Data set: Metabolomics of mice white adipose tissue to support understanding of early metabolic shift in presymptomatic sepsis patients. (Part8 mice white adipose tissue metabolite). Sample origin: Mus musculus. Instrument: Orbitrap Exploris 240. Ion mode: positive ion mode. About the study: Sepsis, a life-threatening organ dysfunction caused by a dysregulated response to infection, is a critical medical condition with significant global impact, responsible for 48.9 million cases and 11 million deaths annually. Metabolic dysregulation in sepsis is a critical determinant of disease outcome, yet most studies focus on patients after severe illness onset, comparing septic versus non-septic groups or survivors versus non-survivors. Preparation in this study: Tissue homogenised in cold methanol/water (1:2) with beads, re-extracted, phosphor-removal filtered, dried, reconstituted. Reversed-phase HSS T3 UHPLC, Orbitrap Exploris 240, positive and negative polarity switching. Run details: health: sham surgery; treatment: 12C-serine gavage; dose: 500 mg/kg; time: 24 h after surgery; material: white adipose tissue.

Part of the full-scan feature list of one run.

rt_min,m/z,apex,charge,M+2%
10.10,549.416,2.3e5,-,-
10.10,528.768,7.8e4,-,-
10.10,97.101,6.9e4,-,-
10.10,152.969,5.3e4,-,-
10.11,246.178,7.3e4,-,-
10.12,183.138,6.9e4,-,-
10.12,135.102,6.7e4,-,-
10.12,187.096,6.5e4,-,-
10.12,73.969,6.1e4,-,-
10.12,103.050,5.8e4,-,-
10.13,360.362,1.7e5,-,-
10.13,148.097,7.4e4,-,-
10.13,619.527,6.8e4,-,-
10.13,257.248,6.4e4,-,-
10.13,570.458,6.1e4,-,-
10.14,87.077,2.4e5,-,-
10.14,285.298,7.9e4,-,-
10.14,199.126,7.1e4,-,-
10.14,237.221,6.1e4,-,-
10.14,129.048,5.2e4,-,-
10.15,250.214,1.2e5,-,-
10.15,573.359,7.2e4,-,-
10.15,365.303,6.2e4,-,-
10.15,454.767,6.0e4,-,-
10.16,144.066,8.2e4,-,-
10.16,469.361,7.3e4,-,-
10.16,144.102,6.2e4,-,-
10.17,380.337,6.9e4,-,-
10.17,336.311,6.4e4,-,-
10.19,313.274,5.0e5,1,-
10.19,321.240,1.2e5,-,-
10.19,215.126,6.0e4,-,-
10.19,455.288,5.7e4,-,-
10.20,230.890,6.2e4,-,-
10.21,446.802,6.1e4,-,-
10.22,387.322,1.0e5,-,-
10.22,495.224,7.2e4,-,-
10.23,115.039,1.3e5,-,-
10.23,542.426,9.3e4,-,-
10.23,587.868,7.3e4,-,-
10.23,193.159,7.3e4,-,-
10.24,609.881,8.8e4,-,-
10.24,267.231,7.1e4,-,-
10.24,196.126,5.9e4,-,-
10.25,261.242,6.1e5,1,-
10.25,682.487,1.8e5,-,-
10.25,498.400,1.0e5,-,-
10.25,513.322,8.9e4,-,-
10.25,109.065,8.2e4,-,-
10.25,653.406,8.0e4,-,-
10.25,278.269,7.5e4,-,-
10.25,67.054,7.3e4,-,-
10.25,350.326,5.8e4,-,-
10.25,579.361,5.8e4,-,-
10.26,320.316,2.2e5,-,-
10.26,383.246,9.9e4,-,-
10.26,438.379,8.8e4,-,-
10.26,283.225,7.2e4,-,-
10.26,400.273,7.1e4,-,-
10.26,556.442,6.4e4,-,-
10.27,385.154,4.2e5,1,-
10.27,527.403,1.8e5,2,-
10.27,303.289,1.7e5,-,-
10.27,311.295,1.5e5,-,-
10.27,427.210,8.8e4,-,-
10.27,87.085,8.7e4,-,-
10.27,313.178,8.4e4,-,-
10.27,99.080,8.0e4,-,-
10.27,410.348,8.0e4,-,-
10.27,440.268,6.8e4,-,-
10.27,601.374,6.6e4,-,-
10.27,233.175,6.6e4,-,-
10.27,254.248,6.4e4,-,-
10.27,326.269,6.1e4,-,-
10.27,632.276,5.7e4,-,-
10.28,394.214,1.2e5,-,-
10.28,624.236,7.4e4,-,-
10.28,127.075,7.3e4,-,-
10.28,113.096,6.7e4,-,-
10.28,106.086,6.3e4,-,-
10.28,119.085,6.1e4,-,-
10.28,336.311,6.0e4,-,-
10.30,305.269,1.4e5,-,-
10.30,281.210,9.2e4,-,-
10.30,322.295,9.0e4,-,-
10.30,187.133,7.8e4,-,-
10.30,479.371,7.5e4,-,-
10.30,422.311,7.4e4,-,-
10.30,163.075,7.3e4,-,-
10.30,315.134,7.0e4,-,-
10.30,142.123,6.0e4,-,-
10.31,325.235,1.9e5,-,-
10.31,135.080,9.3e4,-,-
10.31,183.138,8.3e4,-,-
10.31,303.253,7.3e4,-,-
10.31,313.310,7.0e4,-,-
10.31,571.429,7.0e4,-,-
10.31,477.802,7.0e4,-,-
10.31,522.753,6.5e4,-,-
10.31,93.070,6.4e4,-,-
